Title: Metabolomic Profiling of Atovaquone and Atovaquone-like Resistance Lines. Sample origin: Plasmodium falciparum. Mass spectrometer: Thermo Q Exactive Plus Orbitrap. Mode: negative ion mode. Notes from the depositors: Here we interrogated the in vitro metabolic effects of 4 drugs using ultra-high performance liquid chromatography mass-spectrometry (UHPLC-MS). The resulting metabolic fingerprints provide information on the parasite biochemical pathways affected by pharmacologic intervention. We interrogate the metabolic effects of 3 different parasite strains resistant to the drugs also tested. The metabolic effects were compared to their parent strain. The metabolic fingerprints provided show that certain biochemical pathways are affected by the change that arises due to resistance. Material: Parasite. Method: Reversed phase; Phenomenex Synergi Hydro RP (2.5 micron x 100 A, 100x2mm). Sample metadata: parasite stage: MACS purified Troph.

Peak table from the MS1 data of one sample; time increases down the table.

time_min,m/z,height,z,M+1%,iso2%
6.99,96.960,3.6e5,-,-,-
6.99,194.973,3.2e5,-,-,-
6.99,96.834,2.5e5,-,-,-
6.99,639.001,2.5e5,1,17,-
6.99,96.952,2.3e5,-,-,-
6.99,624.801,2.1e5,-,-,-
6.99,96.950,1.5e5,-,-,-
7.00,100.933,6.0e5,-,-,-
7.00,194.994,9.3e4,-,-,-
7.01,443.047,5.1e5,1,12,-
7.01,96.986,3.1e5,-,-,-
7.01,292.974,1.4e5,-,-,-
7.01,118.927,1.4e5,-,-,-
7.01,176.960,9.4e4,-,-,-
7.02,178.940,5.1e5,-,-,-
7.02,96.956,3.6e5,-,-,-
7.02,736.978,1.9e5,-,-,-
7.02,194.910,1.4e5,-,-,-
7.02,541.788,1.3e5,-,-,-
7.04,541.024,2.9e5,-,-,-
7.04,197.895,2.6e5,-,-,-
7.04,402.092,1.2e5,-,-,-
7.05,194.919,4.6e5,-,-,-
7.05,119.035,2.7e5,-,-,-
7.05,96.957,2.7e5,-,-,-
7.05,96.950,1.7e5,-,-,-
7.05,292.872,1.6e5,-,-,-
7.05,495.866,1.3e5,-,-,-
7.05,496.863,3.9e5,-,-,-
7.05,96.986,3.3e5,-,-,-
7.05,397.890,1.5e5,-,-,-
7.05,121.031,1.1e5,-,-,-
7.06,639.766,1.6e5,-,-,-
7.07,96.952,5.8e5,-,-,-
7.07,398.886,4.0e5,-,-,-
7.07,96.950,3.6e5,-,-,-
7.07,304.115,2.3e5,-,-,-
7.07,97.059,2.2e5,-,-,-
7.07,194.890,1.3e5,-,-,-
7.08,178.940,6.7e5,-,-,-
7.08,96.953,5.4e5,-,-,-
7.08,194.966,4.3e5,-,-,-
7.08,194.897,2.2e5,-,-,-
7.08,254.913,1.1e5,-,-,-
7.08,176.960,9.9e4,-,-,-
7.09,176.912,1.8e5,-,-,-
7.09,176.958,1.1e5,-,-,-
7.10,194.919,7.1e5,-,-,-
7.10,96.986,5.5e5,-,-,-
7.10,139.980,5.2e5,-,-,-
7.10,194.973,4.3e5,-,-,-
7.10,96.957,3.9e5,-,-,-
7.10,292.873,2.5e5,-,-,-
7.10,194.980,1.9e5,-,-,-
7.10,194.907,1.4e5,-,-,-
7.10,300.909,1.1e5,-,-,-
7.10,195.202,9.7e4,-,-,-
7.11,174.947,6.9e5,-,-,-
7.11,194.995,2.5e5,-,-,-
7.11,194.912,2.1e5,-,-,-
7.11,194.559,1.9e5,-,-,-
7.11,195.001,1.4e5,3,57,-
7.11,292.972,1.4e5,-,-,-
7.11,293.014,9.1e4,-,-,-
7.13,531.126,4.8e5,1,15,-
7.13,569.082,4.7e5,1,18,-
7.13,194.977,3.6e5,-,-,-
7.13,667.059,3.1e5,-,-,-
7.13,176.056,3.1e5,-,-,-
7.13,177.940,1.8e5,-,-,-
7.13,512.822,1.1e5,-,-,-
7.14,765.036,2.8e5,-,-,-
7.14,716.006,1.7e5,-,-,-
7.15,588.858,2.5e5,-,-,-
7.16,96.983,3.5e5,-,-,-
7.16,154.975,3.4e5,-,-,-
7.16,343.020,3.0e5,-,-,-
7.16,96.942,2.0e5,-,-,-
7.16,219.946,1.2e5,-,-,-
7.17,96.952,6.0e5,-,-,-
7.17,96.950,3.4e5,-,-,-
7.18,122.966,2.6e5,-,-,-
7.18,537.738,2.1e5,-,-,-
7.18,489.881,9.4e4,-,-,-
7.19,194.975,6.9e5,-,-,-
7.19,96.986,4.9e5,-,-,-
7.19,782.808,2.7e5,-,-,-
7.19,194.994,2.5e5,-,-,-
7.19,194.980,2.3e5,-,-,-
7.19,135.045,1.4e5,-,-,-
7.19,195.002,1.2e5,-,-,-
7.20,97.974,4.7e5,-,-,-
7.20,757.920,3.7e5,-,-,-
7.20,96.950,3.0e5,-,-,-
7.20,292.976,2.3e5,-,-,-
7.20,194.891,1.7e5,-,-,-
7.20,195.335,1.1e5,-,-,-
7.21,194.920,6.1e5,-,-,-
7.21,490.881,2.8e5,-,-,-
7.21,252.952,1.4e5,-,-,-
7.21,184.985,1.2e5,-,-,-
7.21,686.835,9.7e4,-,-,-
7.22,96.988,4.9e5,-,-,-
7.22,194.926,3.7e5,-,-,-
7.22,220.943,2.4e5,-,-,-
7.22,187.001,1.2e5,-,-,-
7.22,292.886,1.1e5,-,-,-
7.23,96.953,3.9e5,-,-,-
7.23,89.024,3.3e5,-,-,-
7.23,96.950,2.9e5,-,-,-
7.23,96.989,2.1e5,-,-,-
7.23,194.980,2.1e5,-,-,-
7.23,194.899,1.8e5,-,-,-
7.23,177.940,1.6e5,-,-,-
7.24,96.952,4.1e5,-,-,-
7.24,193.035,2.0e5,-,-,-
7.24,96.986,2.0e5,-,-,-
7.24,201.017,1.2e5,-,-,-
7.25,139.980,5.4e5,-,-,-
7.25,251.071,4.2e5,-,-,-
7.25,195.002,9.9e4,-,-,-
7.26,96.980,5.7e5,-,-,-
7.26,96.983,2.3e5,-,-,-
7.26,96.990,1.0e5,-,-,-
7.26,349.047,9.0e4,-,-,-
7.27,308.978,5.9e5,1,7,-
7.27,292.973,1.3e5,-,-,-
7.27,406.955,1.3e5,-,-,-
7.28,96.961,5.4e5,-,-,-
7.28,122.966,2.8e5,-,-,-
7.28,527.035,1.1e5,-,-,-
7.28,101.061,9.9e4,-,-,-
7.28,212.004,9.8e4,-,-,-
7.28,197.002,9.3e4,-,-,-
7.28,722.778,9.0e4,-,-,-
7.29,722.989,1.9e5,-,-,-
7.29,319.043,1.4e5,-,-,-
7.29,625.012,1.1e5,-,-,-
7.29,417.020,9.8e4,-,-,-
7.30,96.960,6.5e5,-,-,-
7.30,174.947,6.4e5,-,-,-
7.31,122.976,2.2e5,-,-,-
7.32,142.973,3.3e5,-,-,-
7.33,96.980,2.8e5,-,-,-
7.34,650.930,6.8e5,1,8,6
7.34,139.980,3.5e5,-,-,-
7.34,216.961,1.9e5,-,-,-
7.35,574.935,4.8e5,-,-,-
7.35,617.029,4.3e5,1,16,-
7.35,249.978,2.5e5,-,-,-
7.35,748.907,2.3e5,-,-,-
7.35,172.134,2.2e5,-,-,-
7.35,715.006,2.2e5,-,-,-
7.35,291.989,2.2e5,-,-,-
7.35,269.923,1.9e5,-,-,-
7.35,304.230,1.8e5,1,16,-
7.35,330.870,1.4e5,-,-,-
7.35,428.847,1.3e5,-,-,-
7.35,199.001,1.1e5,-,-,-
7.35,770.889,9.2e4,-,-,-
7.36,476.958,3.4e5,-,-,-
7.36,237.061,2.4e5,-,-,-
7.36,174.113,2.4e5,-,-,-
7.36,378.981,2.4e5,-,-,-
7.36,672.912,2.1e5,-,-,-
7.36,204.124,1.9e5,-,-,-
7.36,191.073,1.8e5,-,-,-
7.36,213.007,1.0e5,-,-,-
7.36,272.187,9.1e4,-,-,-
7.37,158.118,1.8e5,-,-,-
7.37,263.993,1.2e5,-,-,-
7.37,341.025,1.2e5,-,-,-
7.38,234.135,1.1e5,-,-,-
7.39,160.935,6.9e5,-,-,-
7.39,159.939,1.9e5,-,-,-
7.40,110.976,7.1e5,-,-,-
7.40,100.933,6.4e5,-,-,-
7.40,254.959,5.0e5,-,-,-
7.40,158.939,1.8e5,-,-,-
7.40,190.965,1.6e5,-,-,-
7.40,131.944,1.1e5,-,-,-
7.40,132.923,1.1e5,-,-,-
7.40,194.901,1.0e5,-,-,-
7.40,484.091,1.0e5,-,-,-
7.40,116.921,9.6e4,-,-,-
7.41,208.953,5.8e5,-,-,-
7.41,117.036,4.0e5,-,-,-
7.41,119.032,3.8e5,-,-,-
7.41,162.931,3.2e5,-,-,-
7.41,162.077,2.3e5,-,-,-
7.41,348.158,2.1e5,1,16,-
7.41,137.043,2.1e5,-,-,-
7.41,107.013,1.7e5,-,-,-
7.41,189.974,1.7e5,-,-,-
7.41,386.114,1.7e5,-,-,-
7.41,153.015,1.4e5,-,-,-
7.41,187.978,1.3e5,-,-,-
7.41,164.927,1.3e5,-,-,-
7.41,168.969,9.6e4,-,-,-
7.42,144.968,5.9e5,-,-,-
